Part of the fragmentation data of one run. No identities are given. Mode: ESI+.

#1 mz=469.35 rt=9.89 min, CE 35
261.26 29
368.91 24
370.87 38
411.59 10
419.21 9
423.97 17
433.62 19
440.92 50
451.26 100
452.27 17

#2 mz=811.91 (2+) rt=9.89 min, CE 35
666.24 10
680.28 44
680.98 20
722.95 14
736.84 100
737.69 38
788.34 13
789.08 14
794.12 10
1165.55 18

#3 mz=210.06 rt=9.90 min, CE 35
175.05 5
192.90 100

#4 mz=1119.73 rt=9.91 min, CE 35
1028.07 100

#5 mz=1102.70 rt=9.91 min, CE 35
485.27 22
486.28 23
647.28 34
648.31 25
665.25 100
666.39 84
892.41 14
1044.49 19
1083.65 19
1084.57 41

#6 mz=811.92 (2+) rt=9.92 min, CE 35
666.53 10
680.29 42
681.17 13
722.82 7
736.99 100
738.03 7
788.56 16
794.06 7
1165.59 13
1222.59 7

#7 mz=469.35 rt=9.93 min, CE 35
249.06 16
313.04 23
358.24 23
363.07 13
366.10 18
397.06 37
423.27 14
441.37 13
450.81 70
451.80 100

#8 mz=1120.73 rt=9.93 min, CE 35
553.98 15
723.83 24
745.67 19
777.92 23
878.03 36
879.39 17
990.10 100
1010.71 13
1064.04 11
1093.53 13

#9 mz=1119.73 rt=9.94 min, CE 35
732.27 100

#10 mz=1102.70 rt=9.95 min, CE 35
485.29 28
486.22 19
647.23 28
648.34 26
665.29 100
666.36 85
1043.58 15
1044.45 16
1083.63 18
1084.70 31

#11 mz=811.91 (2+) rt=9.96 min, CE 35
666.52 11
680.22 36
681.04 16
722.84 10
736.97 100
738.00 9
788.60 20
1066.48 7
1164.49 6
1165.56 13

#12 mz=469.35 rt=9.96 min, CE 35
269.32 9
308.92 16
340.00 28
348.80 14
371.07 31
388.80 100
397.10 26
404.95 8
421.57 29
451.10 53

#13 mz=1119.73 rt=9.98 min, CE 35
890.21 100

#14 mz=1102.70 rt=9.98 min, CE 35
485.32 19
486.31 17
647.17 29
648.34 25
665.27 100
666.27 69
892.40 20
1044.32 18
1083.57 19
1084.59 32

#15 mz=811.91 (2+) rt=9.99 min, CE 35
666.63 9
680.26 35
681.03 15
722.84 9
737.00 100
788.59 19
1066.58 6
1164.54 6
1165.62 14
1222.61 6

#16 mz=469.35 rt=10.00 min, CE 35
283.22 57
318.92 38
372.68 57
378.86 100
389.14 38
396.71 68
425.29 51
431.21 51
445.37 40
451.21 36

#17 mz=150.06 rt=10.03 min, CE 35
104.10 35
133.05 100

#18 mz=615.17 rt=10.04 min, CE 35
179.23 14
233.00 11
308.15 100
402.31 4
448.06 17
449.17 54
450.23 9
486.23 11
596.24 8
598.29 7

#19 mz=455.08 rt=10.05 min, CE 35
245.31 36
293.00 18
302.01 12
325.99 12
334.09 37
338.94 12
357.02 13
408.80 11
413.68 61
437.52 100

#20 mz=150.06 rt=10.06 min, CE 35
104.07 32
133.08 100

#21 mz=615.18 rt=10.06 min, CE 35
233.18 10
271.30 7
308.18 100
356.94 9
448.57 17
449.39 15
452.28 8
486.17 25
597.19 31
598.08 8

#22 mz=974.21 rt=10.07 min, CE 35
308.23 100
357.49 2
470.35 3
587.04 4
610.60 5
613.32 8
614.61 26
928.52 4

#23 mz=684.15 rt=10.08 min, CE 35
321.36 22
341.02 61
429.24 18
441.44 24
442.13 50
475.27 100
489.01 23
491.37 30
522.00 49
564.20 86

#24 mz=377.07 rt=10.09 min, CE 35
308.03 40
308.98 100

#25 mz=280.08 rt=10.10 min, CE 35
118.10 100
165.14 13
194.16 6
202.15 7
205.97 6
235.92 9
244.12 26
249.01 12
262.20 15
265.01 28

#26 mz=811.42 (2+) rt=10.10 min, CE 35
666.63 15
680.17 76
680.94 20
722.68 16
736.46 80
737.08 100
788.33 32
793.96 14
1164.50 14
1165.58 24

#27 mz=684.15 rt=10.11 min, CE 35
341.21 38
428.71 100
429.44 44
441.27 20
472.47 17
475.22 100
492.20 19
521.95 41
640.52 64
666.20 63

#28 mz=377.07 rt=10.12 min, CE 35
308.00 33
309.00 100

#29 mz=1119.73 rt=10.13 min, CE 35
610.03 43
866.59 100
880.81 27
1004.55 68
1010.05 27
1061.22 35

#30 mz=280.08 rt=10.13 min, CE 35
118.15 100
149.22 8
165.15 9
202.21 9
205.73 12
244.07 27
245.22 9
249.16 13
261.92 13
265.07 9

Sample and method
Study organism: Brassica oleracea var. capitata
MS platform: LTQ-FT (Thermo Fisher Scientific)
Sample: tissue: leaf; organism: Brassica oleracea var. capitata; cultivar: YR Seisyun; treatment: 0t compost
Title: Effect of compost for cabbage metabolites
